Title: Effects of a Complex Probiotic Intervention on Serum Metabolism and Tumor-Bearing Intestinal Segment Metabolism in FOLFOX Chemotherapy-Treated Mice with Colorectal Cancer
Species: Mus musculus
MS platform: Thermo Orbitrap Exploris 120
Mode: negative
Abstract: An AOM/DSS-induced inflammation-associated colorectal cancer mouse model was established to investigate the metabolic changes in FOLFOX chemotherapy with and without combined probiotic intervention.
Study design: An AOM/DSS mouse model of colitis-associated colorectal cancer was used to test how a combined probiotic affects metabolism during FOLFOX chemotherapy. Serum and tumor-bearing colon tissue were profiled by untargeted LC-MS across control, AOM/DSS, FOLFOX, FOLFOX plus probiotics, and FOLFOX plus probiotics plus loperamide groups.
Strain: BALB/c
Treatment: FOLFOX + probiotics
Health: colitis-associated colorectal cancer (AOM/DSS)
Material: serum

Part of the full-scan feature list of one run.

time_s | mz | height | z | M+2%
68 | 150.886 | 1.3e5 | - | -
68 | 168.857 | 1.2e5 | - | -
68 | 485.183 | 1.2e5 | - | -
68 | 734.532 | 1.1e5 | - | -
68 | 898.488 | 1.1e5 | - | -
68 | 152.046 | 1.1e5 | - | -
68 | 398.102 | 9.3e4 | - | -
68 | 266.042 | 8.1e4 | - | -
68 | 347.198 | 7.7e4 | - | -
69 | 794.542 | 2.0e6 | 1 | 41
69 | 811.549 | 1.9e6 | 1 | 45
69 | 397.177 | 1.4e6 | 1 | 32
69 | 840.528 | 1.1e6 | 1 | 38
69 | 867.610 | 7.5e5 | - | -
69 | 868.559 | 7.3e5 | 1 | 48
69 | 427.260 | 6.8e5 | 1 | 29
69 | 917.537 | 6.0e5 | 1 | 63
69 | 816.528 | 5.7e5 | 1 | -
69 | 901.566 | 5.3e5 | 1 | 60
69 | 915.526 | 4.5e5 | 1 | -
69 | 345.154 | 4.5e5 | - | -
69 | 818.540 | 3.5e5 | - | -
69 | 815.583 | 3.3e5 | - | -
69 | 347.083 | 3.2e5 | - | -
69 | 739.538 | 2.8e5 | 1 | -
69 | 399.192 | 2.6e5 | - | -
69 | 866.461 | 2.0e5 | - | -
69 | 469.099 | 1.8e5 | - | -
69 | 226.987 | 1.7e5 | - | -
69 | 894.490 | 1.7e5 | 1 | -
69 | 508.339 | 1.7e5 | - | -
69 | 552.307 | 1.5e5 | - | -
69 | 768.529 | 1.5e5 | - | -
69 | 371.103 | 1.4e5 | - | -
69 | 367.211 | 1.3e5 | - | -
69 | 93.622 | 1.3e5 | - | -
69 | 575.357 | 1.2e5 | - | -
69 | 329.189 | 1.2e5 | - | -
69 | 93.846 | 1.1e5 | - | -
69 | 156.943 | 1.1e5 | - | -
